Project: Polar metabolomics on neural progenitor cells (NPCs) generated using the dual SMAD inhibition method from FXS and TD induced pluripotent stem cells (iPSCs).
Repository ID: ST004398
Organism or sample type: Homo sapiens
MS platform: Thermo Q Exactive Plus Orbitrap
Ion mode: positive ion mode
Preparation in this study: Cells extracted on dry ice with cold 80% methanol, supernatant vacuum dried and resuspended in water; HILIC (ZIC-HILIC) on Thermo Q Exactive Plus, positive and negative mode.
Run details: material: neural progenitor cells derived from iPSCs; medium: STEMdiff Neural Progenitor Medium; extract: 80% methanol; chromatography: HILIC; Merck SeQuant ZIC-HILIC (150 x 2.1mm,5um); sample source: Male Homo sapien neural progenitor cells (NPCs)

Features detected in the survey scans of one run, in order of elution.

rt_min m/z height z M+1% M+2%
6.40 158.045 9.4e4 - - -
6.40 260.053 9.3e4 - - -
6.40 362.211 9.2e4 - - -
6.40 176.143 6.9e4 - - -
6.40 89.060 6.4e4 - - -
6.40 336.120 6.2e4 - - -
6.40 150.027 5.9e4 - - -
6.40 143.040 5.8e4 - - -
6.40 354.078 5.8e4 - - -
6.40 190.120 5.3e4 - - -
6.42 162.050 6.2e5 - - -
6.42 217.118 3.4e5 - - -
6.42 117.074 3.4e5 - - -
6.42 278.123 2.5e5 - - -
6.42 222.108 2.4e5 - - -
6.42 260.197 1.6e5 - - -
6.42 320.143 1.6e5 - - -
6.42 163.075 1.3e5 - - -
6.42 109.101 1.2e5 - - -
6.42 374.213 1.1e5 - - -
6.42 73.078 9.3e4 - - -
6.42 314.138 9.2e4 - - -
6.42 101.060 7.5e4 - - -
6.42 479.290 7.3e4 - - -
6.42 396.195 6.6e4 - - -
6.42 156.065 6.1e4 - - -
6.42 220.040 5.6e4 - - -
6.42 215.094 5.5e4 - - -
6.42 224.112 5.3e4 - - -
6.42 118.713 5.0e4 - - -
6.45 319.113 3.8e5 - - -
6.45 194.117 2.4e5 - - -
6.45 257.124 2.2e5 - - -
6.45 398.232 1.6e5 - - -
6.45 162.076 1.4e5 - - -
6.45 400.114 1.3e5 - - -
6.45 148.097 1.1e5 - - -
6.45 488.394 1.1e5 - - -
6.45 198.974 9.5e4 - - -
6.45 155.010 8.6e4 - - -
6.45 225.196 7.1e4 - - -
6.45 184.073 5.0e4 - - -
6.45 378.154 4.9e4 - - -
6.45 237.052 4.5e4 - - -
6.47 124.059 2.6e5 - - -
6.47 407.159 1.6e5 - - -
6.47 364.171 1.5e5 - - -
6.47 227.114 1.0e5 - - -
6.47 263.135 9.3e4 - - -
6.47 167.081 7.9e4 - - -
6.47 142.948 7.8e4 - - -
6.47 175.119 7.7e4 - - -
6.47 384.083 7.4e4 - - -
6.49 250.201 1.6e5 - - -
6.49 220.133 1.3e5 - - -
6.49 372.198 1.1e5 - - -
6.49 156.138 1.0e5 - - -
6.49 178.035 9.2e4 - - -
6.49 238.180 8.8e4 - - -
6.49 124.076 8.7e4 - - -
6.49 126.103 8.4e4 - - -
6.49 161.111 8.0e4 - - -
6.49 126.091 6.6e4 - - -
6.49 136.112 6.2e4 - - -
6.49 94.066 5.7e4 - - -
6.52 96.081 1.6e5 - - -
6.52 403.232 1.3e5 - - -
6.52 88.048 8.8e4 - - -
6.52 194.102 7.6e4 - - -
6.52 166.064 7.6e4 - - -
6.54 173.092 8.9e4 - - -
6.54 105.074 8.3e4 - - -
6.54 416.373 7.0e4 - - -
6.57 131.162 2.2e5 - - -
6.57 151.097 2.1e5 - - -
6.57 172.112 2.1e5 - - -
6.57 337.178 1.9e5 - - -
6.59 297.079 3.0e5 - - -
6.59 378.132 2.9e5 - - -
6.61 116.680 6.7e5 - - -
6.61 138.053 5.3e5 - - -
6.61 116.048 3.2e5 - - -
6.61 203.223 1.4e5 - - -
6.64 98.060 4.1e5 - - -
6.64 390.147 3.9e5 - - -
6.64 170.096 2.3e5 - - -
6.64 80.050 2.3e5 - - -
6.64 384.143 1.9e5 - - -
6.64 376.138 1.4e5 - - -
6.66 327.158 6.6e5 1 20 -
6.66 115.466 3.7e5 - - -
6.66 116.375 2.9e5 - - -
6.66 115.767 2.3e5 - - -
6.66 294.129 2.1e5 - - -
6.66 79.042 1.7e5 - - -
6.66 178.107 1.5e5 - - -
6.68 434.176 3.4e5 - - -
6.68 220.093 2.5e5 - - -
6.73 115.465 7.0e5 - - -
6.73 116.682 5.1e5 - - -
6.73 241.154 4.9e5 - - -
6.73 120.081 2.3e5 - - -
6.73 193.094 2.1e5 - - -
6.73 204.123 1.5e5 - - -
6.75 250.051 6.2e5 - - -
6.75 85.076 2.3e5 - - -
6.75 211.105 2.1e5 - - -
6.78 204.063 2.0e5 - - -
6.78 363.089 2.0e5 - - -
6.78 456.159 2.0e5 - - -
6.78 206.102 1.9e5 - - -
6.80 91.055 7.0e5 - - -
6.80 170.092 2.1e5 - - -
6.80 270.315 1.1e5 - - -
6.80 223.107 1.1e5 - - -
6.80 94.045 9.9e4 - - -
6.80 304.299 8.9e4 - - -
6.82 288.203 2.6e5 - - -
6.82 84.081 2.3e5 - - -
6.82 142.948 1.4e5 - - -
6.82 429.100 1.3e5 - - -
6.82 112.112 1.1e5 - - -
6.82 84.056 1.1e5 - - -
6.82 457.190 9.4e4 - - -
6.85 90.092 4.9e5 - - -
6.85 95.050 3.9e5 - - -
6.85 118.065 3.5e5 - - -
6.85 242.019 1.5e5 - - -
6.85 261.120 8.7e4 - - -
6.85 175.119 8.4e4 - - -
6.85 149.071 8.4e4 - - -
6.85 298.346 8.4e4 - - -
6.87 209.139 1.9e5 - - -
6.87 417.270 1.6e5 - - -
6.87 248.027 1.4e5 - - -
6.87 109.101 1.1e5 - - -
6.87 99.092 1.0e5 - - -
6.87 252.095 9.4e4 - - -
6.87 234.185 9.3e4 - - -
6.87 82.014 8.9e4 - - -
6.87 125.107 8.8e4 - - -
6.87 160.097 8.0e4 - - -
6.87 223.173 7.5e4 - - -
6.87 400.887 6.3e4 - - -
6.90 327.205 1.4e5 - - -
6.90 286.103 1.3e5 - - -
6.90 285.069 9.3e4 - - -
6.90 212.105 7.7e4 - - -
6.92 229.154 3.0e5 - - -
6.92 255.100 2.6e5 - - -
6.92 139.018 2.2e5 - - -
6.92 172.133 2.0e5 - - -
6.92 218.113 1.9e5 - - -
6.92 134.081 1.1e5 - - -
6.92 153.138 1.1e5 - - -
6.92 224.058 1.0e5 - - -
6.92 202.108 8.1e4 - - -
6.92 228.196 7.0e4 - - -
6.92 187.107 5.6e4 - - -
6.92 82.066 5.1e4 - - -
6.92 141.077 4.3e4 - - -
6.94 277.082 1.7e5 - - -
6.94 230.113 9.7e4 - - -
6.94 300.158 8.7e4 - - -
6.94 143.154 5.9e4 - - -
6.97 118.123 6.4e5 - - -
6.97 164.067 5.9e5 - - -
6.97 148.087 1.0e5 - - -
6.97 149.096 8.5e4 - - -
6.97 150.058 6.5e4 - - -
6.97 186.944 5.4e4 - - -
6.99 314.268 3.8e5 - - -
6.99 146.125 1.9e5 - - -
6.99 146.110 1.8e5 - - -
6.99 162.091 1.5e5 - - -
6.99 103.021 8.6e4 - - -
6.99 162.132 8.2e4 - - -
6.99 141.102 7.2e4 - - -
6.99 101.116 6.7e4 - - -
6.99 232.169 4.7e4 - - -
6.99 186.124 4.6e4 - - -
7.01 89.108 5.7e5 - - -
7.01 350.101 5.4e5 1 17 -
7.01 233.063 3.2e5 - - -
7.01 372.083 2.4e5 - - -
7.01 179.092 1.3e5 - - -
7.01 102.066 8.6e4 - - -
7.01 417.209 7.7e4 - - -
7.01 366.132 7.6e4 - - -
7.01 134.071 7.3e4 - - -
7.01 103.087 6.8e4 - - -
7.01 360.179 5.5e4 - - -
7.01 135.080 5.4e4 - - -
7.01 162.997 5.2e4 - - -
7.01 201.123 5.2e4 - - -
7.01 78.956 5.2e4 - - -
7.04 128.954 6.5e5 - - -
7.04 146.123 3.2e5 - - -
7.04 146.122 2.7e5 - - -
7.04 343.233 2.5e5 - - -
7.04 371.112 1.9e5 - - -
7.04 125.038 1.7e5 - - -
7.04 100.040 1.6e5 - - -
7.04 97.992 1.5e5 - - -
7.04 154.097 1.4e5 - - -
7.04 144.927 1.4e5 - - -
7.04 284.135 1.3e5 - - -
7.04 212.164 1.0e5 - - -
7.04 560.470 8.8e4 - - -
7.04 150.066 8.7e4 - - -
7.04 105.074 8.3e4 - - -
7.04 428.275 8.1e4 - - -
7.04 146.107 8.0e4 - - -
7.04 103.039 7.8e4 - - -
7.04 96.056 7.5e4 - - -
7.04 161.114 6.8e4 - - -
7.04 83.086 6.7e4 - - -
7.04 172.120 6.3e4 - - -
7.04 192.978 5.8e4 - - -
7.04 124.044 5.1e4 - - -
7.04 284.170 4.7e4 - - -
7.04 168.049 4.6e4 - - -
7.06 344.133 2.7e5 - - -
7.06 192.086 1.8e5 - - -
7.06 141.051 1.6e5 - - -
7.06 124.041 1.6e5 - - -
7.06 156.102 7.9e4 - - -
7.06 143.039 7.0e4 - - -
7.06 544.457 7.0e4 - - -
7.09 407.269 2.5e5 - - -
7.09 366.116 1.9e5 - - -
7.09 416.373 8.5e4 - - -
7.09 307.026 8.0e4 - - -
7.09 190.050 7.3e4 - - -
7.09 205.086 6.8e4 - - -
7.09 166.046 6.7e4 - - -
7.09 210.017 6.6e4 - - -
7.09 239.127 5.8e4 - - -
7.09 302.071 5.4e4 - - -
7.09 172.146 5.3e4 - - -
7.09 273.189 4.8e4 - - -
7.09 104.073 4.4e4 - - -
7.11 244.079 1.6e5 - - -
7.11 162.123 1.3e5 - - -
7.11 177.001 9.3e4 - - -
7.11 177.051 7.1e4 - - -
7.11 150.027 7.1e4 - - -
7.11 176.143 6.1e4 - - -
7.11 170.081 5.4e4 - - -
7.11 211.096 4.9e4 - - -
7.11 85.029 4.7e4 - - -
7.11 227.200 4.3e4 - - -
7.13 146.113 2.8e5 - - -
7.13 128.082 9.3e4 - - -
7.13 146.100 8.6e4 - - -
7.13 138.103 7.7e4 - - -
7.13 155.118 7.5e4 - - -
7.13 248.124 7.2e4 - - -
7.13 186.222 6.1e4 - - -
7.13 191.092 5.9e4 - - -
7.13 146.131 5.9e4 - - -
7.13 141.077 5.9e4 - - -
7.13 89.035 5.5e4 - - -
7.13 400.057 5.5e4 - - -
7.13 218.027 4.7e4 - - -
7.16 165.051 2.2e5 - - -
7.16 314.084 2.2e5 - - -
7.16 198.089 2.0e5 - - -
7.16 384.083 1.9e5 - - -
7.16 243.108 1.8e5 - - -
7.16 89.071 1.5e5 - - -
7.16 407.110 1.0e5 - - -
7.16 146.136 1.0e5 - - -
7.16 406.985 9.6e4 - - -
7.16 356.094 8.9e4 - - -
7.16 166.064 8.6e4 - - -
7.16 151.086 6.8e4 - - -
7.16 170.129 6.5e4 - - -
7.16 175.108 6.1e4 - - -
7.16 105.045 5.4e4 - - -
7.16 164.930 5.1e4 - - -
7.16 142.097 4.3e4 - - -
7.18 244.129 5.6e5 1 11 -
7.18 274.187 3.9e5 - - -
7.18 181.008 3.4e5 - - -
7.18 362.101 3.2e5 - - -
7.18 274.092 2.4e5 - - -
7.18 73.085 1.5e5 - - -
7.18 75.056 1.2e5 - - -
7.18 365.105 5.9e4 - - -
7.18 99.067 5.6e4 - - -
7.18 200.201 5.5e4 - - -
7.18 186.112 4.9e4 - - -
7.20 213.123 6.2e5 - - -
7.20 167.093 1.2e5 - - -
7.20 448.290 8.1e4 - - -
7.20 153.077 7.4e4 - - -
7.20 139.050 6.3e4 - - -
7.20 161.082 6.0e4 - - -
7.20 287.135 5.9e4 - - -
7.20 300.202 5.8e4 - - -
7.20 154.990 5.2e4 - - -
7.20 364.117 5.2e4 - - -
7.20 153.091 4.7e4 - - -
7.23 188.035 3.7e5 - - -
7.23 126.066 2.0e5 - - -
7.23 343.161 8.2e4 - - -
7.23 165.068 6.8e4 - - -
7.23 408.272 6.3e4 - - -
7.23 105.070 6.0e4 - - -
7.23 365.142 5.6e4 - - -
7.23 114.128 4.2e4 - - -
7.25 516.425 7.9e4 - - -
7.25 407.159 7.0e4 - - -
7.25 176.092 5.9e4 - - -
7.25 159.149 5.9e4 - - -
7.28 101.017 5.6e5 - - -
7.28 115.087 1.7e5 - - -
7.28 402.093 1.7e5 - - -
7.28 220.133 1.5e5 - - -
7.28 204.098 1.5e5 - - -
7.28 128.107 1.1e5 - - -
7.28 224.112 7.7e4 - - -
7.28 125.107 6.8e4 - - -
7.28 290.134 6.5e4 - - -
7.28 239.128 6.0e4 - - -
7.28 389.214 5.2e4 - - -
7.28 377.228 4.2e4 - - -
7.30 202.071 2.7e5 - - -
7.30 284.196 2.2e5 - - -
7.30 474.292 1.4e5 - - -
7.30 256.979 7.2e4 - - -
7.30 199.082 5.8e4 - - -
7.30 198.112 5.5e4 - - -
7.30 167.081 5.4e4 - - -
7.30 165.091 4.6e4 - - -
7.32 380.112 4.2e5 1 15 -
7.32 291.021 3.8e5 - - -
7.32 203.102 3.2e5 - - -
7.32 425.169 2.0e5 - - -
7.32 339.264 1.8e5 - - -
7.32 340.099 1.3e5 - - -
7.32 347.016 9.5e4 - - -
7.32 285.013 9.3e4 - - -
7.32 140.011 7.8e4 - - -
7.32 375.223 6.8e4 - - -
7.32 330.073 6.2e4 - - -
7.32 135.066 6.0e4 - - -
7.35 173.021 2.2e5 - - -
7.35 195.088 2.1e5 - - -
7.35 325.035 1.8e5 - - -
7.35 292.115 1.7e5 - - -
7.35 279.118 1.5e5 - - -
7.35 215.154 1.2e5 - - -
7.35 223.118 9.8e4 - - -
7.35 279.093 8.7e4 - - -
7.35 246.181 8.4e4 - - -
7.35 157.079 7.8e4 - - -
7.35 257.153 7.1e4 - - -
7.35 232.165 7.0e4 - - -
7.35 94.066 6.4e4 - - -
7.35 155.106 5.6e4 - - -
7.35 306.995 5.0e4 - - -
7.37 406.131 4.9e5 1 14 -
7.37 277.089 3.5e5 - - -
7.37 98.984 2.3e5 - - -
7.37 259.092 2.0e5 - - -
7.37 235.092 1.9e5 - - -
7.37 143.045 1.4e5 - - -
7.37 422.105 1.1e5 - - -
7.37 267.173 6.5e4 - - -
7.37 213.016 5.8e4 - - -
7.40 429.207 4.1e5 - - -
7.40 300.165 3.8e5 - - -
7.40 117.066 1.9e5 - - -
7.40 311.164 1.7e5 - - -
7.40 284.163 1.6e5 - - -
7.40 97.040 1.5e5 - - -
7.40 298.990 8.6e4 - - -
7.40 423.140 7.6e4 - - -
7.40 243.029 6.6e4 - - -
7.40 146.027 6.3e4 - - -
7.40 400.243 6.3e4 - - -
7.40 164.093 6.0e4 - - -
7.40 383.217 5.9e4 - - -
7.40 126.895 5.4e4 - - -
7.40 168.102 4.7e4 - - -
7.42 309.042 6.0e5 - - -
7.42 384.149 5.7e5 1 14 -
7.42 204.087 5.3e5 - - -
7.42 379.237 3.9e5 - - -
7.42 138.055 3.1e5 - - -
7.42 222.097 3.1e5 - - -
7.42 168.077 2.7e5 - - -
7.42 331.121 2.7e5 - - -
7.42 186.076 2.2e5 - - -
7.42 366.139 2.2e5 - - -
7.42 410.095 2.1e5 - - -
7.42 161.096 2.0e5 - - -
7.42 374.155 1.8e5 - - -
